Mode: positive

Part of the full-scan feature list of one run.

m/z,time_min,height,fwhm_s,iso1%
124.048,1.70,2.8e1,7,-
322.080,1.71,4.7e1,7,-
130.966,1.71,2.9e1,6,-
147.042,1.71,1.2e1,3,-
127.037,1.72,1.1e1,9,-
166.056,1.72,2.5e1,8,-
182.085,1.73,1.3e1,5,-
143.036,1.74,1.1e1,6,-
158.961,1.75,5.3e1,17,-
141.959,1.79,6.0e1,20,-
145.932,1.80,2.4e1,9,-
148.062,1.80,1.2e1,6,-
130.053,1.83,5.4e1,10,-
135.946,1.83,1.1e1,6,-
323.082,1.83,3.9e1,4,-
128.950,1.83,3.1e1,9,-
229.153,1.87,4.6e1,8,22
166.061,1.89,5.6e1,3,-
119.050,1.89,5.0e1,3,-
355.075,1.89,7.4e1,4,-
130.049,1.89,5.3e1,9,-
538.124,1.89,4.1e1,4,22
299.065,1.89,1.2e1,5,-
269.163,1.90,6.9e1,4,-
152.057,1.90,4.5e1,4,-
322.084,1.91,2.8e1,4,-
199.947,1.92,1.0e1,3,-
170.045,1.94,5.2e1,3,-
241.156,1.94,4.3e1,10,-
159.026,1.94,1.1e1,6,-
113.965,1.94,4.5e1,16,-
130.969,1.94,3.9e1,11,-
169.015,1.94,2.5e1,5,-
145.935,1.94,1.5e1,9,-
130.966,1.95,3.8e1,5,-
137.067,1.98,2.1e1,4,-
114.971,2.00,1.5e1,7,-
158.962,2.01,7.0e1,8,-
307.078,2.01,2.7e1,5,-
702.125,2.02,1.2e1,3,-
116.070,2.04,1.9e1,4,-
133.104,2.05,7.2e1,4,-
193.132,2.05,1.5e1,2,-
133.106,2.06,6.4e1,3,-
141.959,2.10,5.7e1,11,-
128.951,2.11,4.7e1,33,-
334.162,2.13,4.5e1,4,-
186.954,2.13,2.0e1,6,-
112.957,2.13,1.3e1,8,-
145.050,2.16,5.4e1,4,-
127.039,2.16,2.8e1,3,-
186.958,2.16,2.0e1,5,-
143.958,2.16,1.3e1,5,-
141.956,2.19,4.8e1,7,-
568.139,2.21,5.2e1,3,-
481.104,2.21,2.8e1,4,-
275.117,2.27,2.7e1,4,-
160.073,2.27,4.5e1,3,-
335.133,2.27,4.1e1,4,-
117.939,2.27,1.1e1,5,-
114.971,2.28,1.7e1,10,-
115.965,2.28,1.1e1,6,-
239.104,2.29,2.0e1,4,-
141.058,2.32,1.5e1,5,-
356.021,2.32,1.4e1,3,-
109.030,2.32,1.1e1,7,-
141.959,2.33,4.9e1,6,-
186.955,2.33,2.9e1,10,-
189.122,2.33,4.1e1,2,-
112.956,2.36,1.3e1,4,-
271.072,2.38,2.1e1,5,-
145.928,2.39,1.5e1,3,-
130.967,2.40,4.8e1,38,-
179.049,2.40,1.8e1,4,-
114.970,2.42,1.9e1,11,-
111.982,2.42,1.1e1,5,-
121.087,2.44,1.3e1,3,-
314.184,2.44,1.1e1,3,-
111.019,2.44,2.0e1,17,-
169.050,2.45,2.9e1,3,-
143.071,2.45,2.4e1,4,-
114.077,2.45,1.5e1,3,-
117.945,2.47,1.4e1,4,-
186.956,2.48,2.7e1,10,-
288.200,2.50,1.3e1,4,-
112.957,2.52,1.1e1,4,-
128.954,2.55,4.8e1,7,-
114.071,2.55,1.2e1,4,-
103.054,2.56,2.6e1,3,-
107.050,2.56,1.9e1,2,-
111.979,2.56,1.1e1,6,-
131.048,2.57,5.2e1,3,-
137.059,2.60,3.5e1,3,-
179.065,2.60,2.9e1,3,-
348.172,2.60,1.5e1,3,-
113.965,2.62,6.0e1,17,-
203.139,2.66,3.9e1,3,-
165.057,2.69,1.8e1,4,-
158.004,2.69,1.2e1,4,-
308.093,2.72,3.7e1,4,-
145.940,2.74,1.5e1,5,-
158.083,2.76,1.3e1,5,-
112.959,2.76,1.3e1,3,-
171.028,2.78,1.3e1,3,-
404.150,2.79,3.5e1,7,-
112.962,2.82,1.2e1,3,-
141.958,2.84,4.1e1,16,-
132.099,2.87,1.3e1,3,-
235.144,2.91,4.2e1,2,-
114.976,2.91,1.5e1,3,-
112.957,2.91,1.1e1,4,-
130.966,2.92,5.1e1,15,-
135.099,2.94,2.6e1,3,-
112.009,2.94,1.0e1,9,-
342.210,2.95,3.2e1,3,-
168.063,2.95,1.6e1,2,-
111.020,2.96,2.3e1,16,-
145.926,2.98,1.5e1,4,-
112.962,2.98,1.2e1,3,-
359.227,3.00,1.1e1,6,-
499.110,3.02,1.7e1,4,-
130.966,3.04,5.3e1,22,-
186.961,3.04,2.9e1,6,-
128.952,3.06,5.6e1,23,-
112.960,3.09,1.4e1,4,-
231.167,3.09,5.3e1,4,-
154.980,3.12,1.1e1,3,-
186.957,3.13,3.8e1,14,-
265.152,3.13,1.7e1,4,-
114.969,3.13,1.3e1,5,-
135.105,3.14,1.8e1,3,-
229.155,3.16,3.1e1,3,-
110.017,3.20,1.3e1,4,-
209.089,3.20,2.9e1,2,-
406.132,3.24,3.8e1,3,-
249.075,3.24,3.3e1,3,-
411.095,3.24,2.7e1,3,-
483.050,3.24,2.6e1,4,-
307.169,3.25,6.4e1,4,-
141.954,3.25,2.9e1,4,-
562.240,3.27,5.5e1,3,-
158.005,3.29,1.8e1,2,-
186.956,3.31,3.8e1,4,-
111.982,3.31,1.5e1,8,-
113.965,3.33,5.7e1,64,-
171.067,3.33,1.5e1,3,-
111.018,3.35,2.4e1,24,-
145.926,3.35,1.5e1,4,-
265.155,3.36,3.7e1,2,-
186.958,3.37,3.5e1,25,-
115.969,3.37,1.2e1,7,-
114.086,3.39,1.4e1,4,-
115.964,3.40,1.5e1,9,-
141.957,3.41,4.2e1,8,-
600.159,3.41,2.2e1,4,-
158.004,3.43,1.3e1,4,-
128.953,3.47,4.8e1,27,-
147.043,3.47,2.1e1,5,-
787.238,3.48,3.7e1,3,-
154.992,3.49,1.7e1,4,-
186.953,3.51,3.0e1,6,-
611.159,3.52,6.8e1,2,29
110.017,3.52,1.4e1,7,-
112.012,3.53,1.2e1,7,-
111.984,3.54,1.3e1,7,-
159.969,3.54,1.2e1,4,-
111.020,3.56,3.0e1,8,-
347.133,3.57,5.4e1,2,-
334.032,3.57,3.5e1,2,-
112.961,3.57,1.2e1,9,-
127.075,3.58,1.6e1,3,-
438.188,3.59,5.4e1,7,-
680.059,3.61,3.4e1,3,-
584.819,3.61,1.9e1,4,-
607.596,3.62,5.1e1,3,62
1215.202,3.62,5.0e1,3,-
597.140,3.62,3.1e1,4,-
629.136,3.62,1.2e1,3,-
436.180,3.64,2.6e1,6,-
391.098,3.67,1.9e1,3,-
467.123,3.68,6.3e1,2,-
114.969,3.68,1.1e1,7,-
436.172,3.71,1.5e1,3,-
112.961,3.72,1.3e1,9,-
401.164,3.73,4.1e1,2,-
112.015,3.73,1.1e1,13,-
141.958,3.74,4.0e1,21,-
158.004,3.74,1.7e1,5,-
128.950,3.76,4.2e1,12,-
186.954,3.77,3.0e1,6,-
159.965,3.78,1.1e1,5,-
1183.286,3.80,3.8e1,5,-
724.042,3.80,2.2e1,3,-
619.110,3.80,1.8e1,4,-
597.139,3.81,7.4e1,5,29
635.065,3.81,6.1e1,5,-
681.072,3.81,5.6e1,5,-
579.825,3.81,1.1e1,4,-
582.386,3.81,5.2e1,4,-
564.132,3.81,4.1e1,7,-
683.076,3.81,2.2e1,5,-
601.118,3.81,1.6e1,5,-
647.146,3.81,1.6e1,4,-
607.598,3.82,6.3e1,6,121
615.139,3.82,2.3e1,4,-
339.553,3.82,1.3e1,4,-
620.102,3.83,1.0e1,6,-
728.205,3.84,1.2e1,3,-
113.961,3.85,4.3e1,4,-
406.162,3.85,3.4e1,2,-
186.958,3.85,3.1e1,7,-
111.016,3.85,2.2e1,4,-
635.081,3.86,5.4e1,7,-
596.158,3.86,1.2e1,4,-
1162.302,3.87,4.3e1,3,-
409.178,3.87,3.6e1,4,31
595.127,3.87,1.9e1,3,-
600.605,3.88,1.6e1,3,-
773.220,3.89,1.2e1,4,-
587.126,3.90,5.8e1,4,-
619.084,3.90,3.2e1,4,-
645.135,3.92,1.3e1,3,-
209.152,3.93,6.5e1,3,-
1276.225,3.93,4.1e1,3,61
463.189,3.93,3.0e1,3,-
754.075,3.93,2.1e1,3,-
627.158,3.94,5.5e1,4,-
515.139,3.96,5.3e1,2,-
757.220,3.97,3.5e1,3,-
727.206,3.98,7.3e1,3,-
640.258,3.98,1.7e1,4,-
128.952,3.99,4.9e1,26,-
422.159,3.99,4.6e1,2,-
728.198,3.99,2.9e1,4,-
339.056,4.00,3.2e1,3,-
353.052,4.02,4.9e1,6,19
186.958,4.02,2.8e1,4,-
726.024,4.03,4.3e1,4,-
141.958,4.03,3.9e1,14,-
356.074,4.03,2.9e1,2,-
309.061,4.03,1.1e1,5,-
652.798,4.03,5.3e1,2,-
653.313,4.03,4.2e1,3,-
158.005,4.03,1.5e1,6,-
155.069,4.03,1.1e1,3,-
954.122,4.06,3.0e1,5,-
1151.276,4.07,6.5e1,3,-
1694.444,4.07,6.0e1,3,-
567.660,4.07,5.2e1,2,-
665.075,4.07,5.1e1,3,-
1131.269,4.07,3.1e1,5,-
310.031,4.07,2.5e1,5,-
445.104,4.07,2.3e1,3,-
956.134,4.08,6.7e1,4,89
1521.243,4.08,1.7e1,2,-
730.041,4.09,5.3e1,3,-
293.069,4.10,3.1e1,3,-
612.155,4.11,3.4e1,5,-
433.102,4.11,1.5e1,3,-
186.962,4.12,2.8e1,5,-
431.094,4.13,6.7e1,3,-
169.977,4.13,1.1e1,7,-
618.066,4.16,5.9e1,4,-
114.971,4.16,1.3e1,12,-
375.121,4.16,1.3e1,4,-
619.074,4.17,4.1e1,4,-
1182.213,4.17,2.4e1,3,-
956.127,4.17,1.9e1,3,-
664.077,4.18,3.6e1,3,-
330.550,4.18,2.5e1,3,-
331.538,4.18,1.2e1,3,-
311.041,4.19,1.2e1,3,-
112.014,4.20,1.6e1,9,-
757.221,4.21,1.3e1,4,-
577.136,4.23,2.3e1,3,-
115.968,4.23,1.2e1,5,-
634.214,4.24,1.8e1,4,-
610.263,4.25,2.0e1,4,-
110.019,4.25,1.2e1,4,-
186.956,4.26,3.9e1,11,-
449.112,4.29,3.9e1,3,-
651.082,4.30,4.2e1,3,-
339.081,4.30,3.2e1,5,-
141.959,4.34,4.4e1,13,-
112.958,4.35,1.6e1,4,-
111.018,4.36,3.9e1,24,-
110.020,4.37,1.4e1,6,-
115.964,4.37,1.0e1,6,-
566.159,4.39,3.8e1,4,-
755.179,4.40,4.5e1,4,-
664.072,4.40,3.6e1,3,-
147.040,4.40,2.8e1,3,-
112.961,4.40,1.4e1,3,-
771.192,4.41,3.1e1,4,-
105.033,4.41,2.4e1,4,-
593.151,4.41,1.8e1,3,-
1465.302,4.42,2.4e1,3,-
624.167,4.43,2.4e1,4,-
340.045,4.43,1.9e1,4,-
320.072,4.43,1.7e1,4,-
676.080,4.43,1.2e1,4,-
559.052,4.44,1.9e1,4,-
115.962,4.44,1.1e1,3,-
596.157,4.47,2.9e1,4,-
115.966,4.48,1.8e1,11,-
577.145,4.48,1.5e1,5,-
496.221,4.49,3.0e1,4,-
737.431,4.49,1.3e1,4,-
483.235,4.50,6.2e1,3,-
112.015,4.50,2.0e1,7,-
145.932,4.50,1.5e1,7,-
114.972,4.50,1.5e1,12,-
156.963,4.51,1.0e1,6,-
130.967,4.52,6.6e1,32,-
235.179,4.52,1.4e1,3,-
110.015,4.52,1.3e1,6,-
653.136,4.53,6.5e1,3,-
111.982,4.53,1.9e1,11,-
596.178,4.54,4.4e1,5,-
715.141,4.55,5.8e1,3,-
102.088,4.57,1.1e1,3,-
159.967,4.57,1.8e1,8,-
110.017,4.59,1.8e1,11,-
171.996,4.59,1.0e1,2,-
145.927,4.60,1.3e1,7,-
789.195,4.61,1.7e1,5,-
611.155,4.64,2.0e1,4,-
356.219,4.64,1.7e1,4,-
193.081,4.64,1.2e1,3,-
543.187,4.66,6.4e1,4,-
595.170,4.66,4.9e1,8,-
626.180,4.66,1.3e1,3,-
358.138,4.67,6.0e1,4,-
594.165,4.67,3.3e1,4,-
112.952,4.68,1.1e1,3,-
165.054,4.69,4.8e1,4,-
625.180,4.69,2.0e1,4,-
169.979,4.70,1.6e1,3,-
577.143,4.72,3.0e1,5,-
186.960,4.74,3.1e1,8,-
111.983,4.74,1.6e1,3,-
831.229,4.74,1.7e1,3,-
316.044,4.74,1.1e1,4,-
113.964,4.75,6.5e1,73,-
339.075,4.77,6.9e1,5,-
479.118,4.78,7.5e1,3,-
128.951,4.78,5.7e1,23,-
154.989,4.78,1.5e1,2,-
186.956,4.79,3.9e1,15,-
141.955,4.79,3.8e1,4,-
114.977,4.79,1.1e1,5,-
111.984,4.80,2.2e1,3,-
110.015,4.81,1.2e1,5,-
207.064,4.83,3.6e1,3,-
130.965,4.84,5.0e1,6,-
141.960,4.84,4.0e1,6,-
374.999,4.85,4.8e1,4,-
595.158,4.85,3.7e1,5,-
428.066,4.85,2.4e1,3,-
398.052,4.86,1.1e1,4,-
114.971,4.86,1.1e1,5,-
177.053,4.87,5.3e1,4,-
825.129,4.88,7.3e1,4,-
177.057,4.88,6.0e1,5,-
827.132,4.88,2.8e1,3,-
774.891,4.88,2.1e1,4,-
1263.337,4.88,1.6e1,3,-
809.172,4.88,1.6e1,5,-
794.174,4.89,6.5e1,3,-
413.567,4.89,1.3e1,3,-
648.083,4.90,2.9e1,3,-
786.189,4.90,1.6e1,4,-
1596.295,4.90,1.5e1,4,-
509.128,4.92,3.6e1,3,-
110.020,4.93,1.7e1,5,-
301.074,4.95,3.0e1,4,-
114.973,4.95,1.5e1,5,-
169.973,4.95,1.5e1,3,-
596.178,4.96,2.2e1,4,-
115.965,4.96,2.0e1,13,-
355.114,4.98,2.8e1,3,-
182.190,4.99,4.2e1,5,-
142.969,4.99,1.1e1,6,-
671.183,5.01,5.0e1,7,-
347.072,5.01,3.9e1,4,-
595.161,5.01,3.2e1,5,-
169.978,5.01,1.6e1,6,-
159.965,5.01,1.3e1,3,-
128.951,5.02,6.4e1,15,-
141.958,5.02,4.0e1,11,-
771.225,5.02,3.9e1,5,-
186.960,5.03,4.3e1,6,-
438.103,5.03,4.2e1,2,-
595.168,5.03,3.3e1,5,-
112.960,5.04,1.5e1,5,-
569.312,5.05,2.5e1,3,-
112.019,5.06,1.9e1,8,-
655.184,5.07,3.7e1,2,-
609.182,5.07,6.2e1,3,-
110.020,5.07,2.1e1,4,-
